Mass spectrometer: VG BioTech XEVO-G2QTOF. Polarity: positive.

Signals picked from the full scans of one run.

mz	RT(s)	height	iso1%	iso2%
118.942	28	3.8e2	-	-
142.963	28	2.1e2	-	-
147.932	28	1.6e2	-	-
118.940	29	2.7e2	-	-
142.959	29	2.5e2	-	-
131.970	29	1.4e2	-	-
156.972	29	1.2e2	-	-
102.013	29	1.2e2	-	-
171.994	30	1.5e2	-	-
125.962	30	1.2e2	-	-
159.969	31	3.6e2	-	-
113.962	31	4.2e2	-	-
161.966	31	1.4e2	-	-
130.008	31	2.5e2	-	-
96.959	32	1.9e2	-	-
161.970	32	1.2e2	-	-
159.965	32	4.2e2	-	-
146.939	32	1.4e2	-	-
145.957	33	1.8e2	-	-
143.964	33	1.5e2	-	-
156.966	33	1.4e2	-	-
154.964	33	1.2e2	-	-
184.979	33	1.3e2	-	-
182.964	34	2.0e2	-	-
186.978	34	1.3e2	-	-
169.978	34	1.8e2	-	-
275.887	34	1.3e2	-	-
97.971	34	1.2e2	-	-
143.959	34	4.5e2	-	-
140.996	34	1.7e2	-	-
158.002	35	4.9e2	-	-
159.968	35	2.7e2	-	-
171.992	35	1.2e2	-	-
187.963	35	1.5e2	-	-
149.925	35	1.2e2	-	-
145.927	35	2.0e2	-	-
156.963	35	1.7e2	-	-
97.967	36	2.6e2	-	-
154.969	36	2.2e2	-	-
258.887	36	1.6e2	-	-
145.954	36	1.5e2	-	-
117.932	36	2.6e2	-	-
128.971	36	1.6e2	-	-
186.982	36	1.6e2	-	-
171.998	36	1.5e2	-	-
96.959	37	2.1e2	-	-
223.064	37	1.4e2	-	-
117.937	37	3.3e2	-	-
107.946	37	1.3e2	-	-
139.963	37	2.3e2	-	-
169.977	38	1.5e2	-	-
118.943	39	3.4e2	-	-
145.931	39	2.8e2	-	-
161.971	39	1.7e2	-	-
143.964	39	1.4e2	-	-
163.940	40	4.2e2	-	-
96.963	40	2.4e2	-	-
107.951	40	2.0e2	-	-
146.937	40	1.4e2	-	-
153.127	40	1.3e2	-	-
156.966	40	2.7e2	-	-
147.928	41	1.3e2	-	-
117.939	41	1.2e2	-	-
159.969	41	3.6e2	-	-
142.963	41	2.5e2	-	-
116.988	43	3.8e2	-	-
94.546	43	2.2e2	-	-
158.008	44	3.7e2	-	-
123.040	44	3.4e2	-	-
415.868	44	2.8e2	-	-
160.991	44	2.4e2	-	-
140.962	44	1.8e2	-	-
131.034	53	2.3e2	-	-
243.025	55	2.3e2	-	-
112.999	55	1.4e2	-	-
331.957	55	1.4e2	-	-
306.008	57	4.8e2	-	-
136.075	57	4.8e2	-	-
83.049	57	4.7e2	-	-
121.028	57	4.6e2	-	-
591.986	57	4.5e2	-	-
124.040	57	4.0e2	-	-
494.005	57	3.5e2	-	-
344.131	57	3.5e2	-	-
231.098	57	3.5e2	-	-
102.092	57	2.5e2	-	-
117.054	57	2.2e2	-	-
186.075	57	1.7e2	-	-
87.044	57	1.4e2	-	-
495.021	58	4.4e2	23	-
158.117	58	3.8e2	-	-
99.046	58	3.8e2	-	-
426.048	58	3.2e2	-	-
146.119	58	2.8e2	-	-
256.085	58	2.1e2	-	-
128.073	58	1.8e2	-	-
112.074	58	1.5e2	-	-
324.013	59	4.3e2	-	-
380.005	59	3.1e2	-	-
133.048	59	1.9e2	-	-
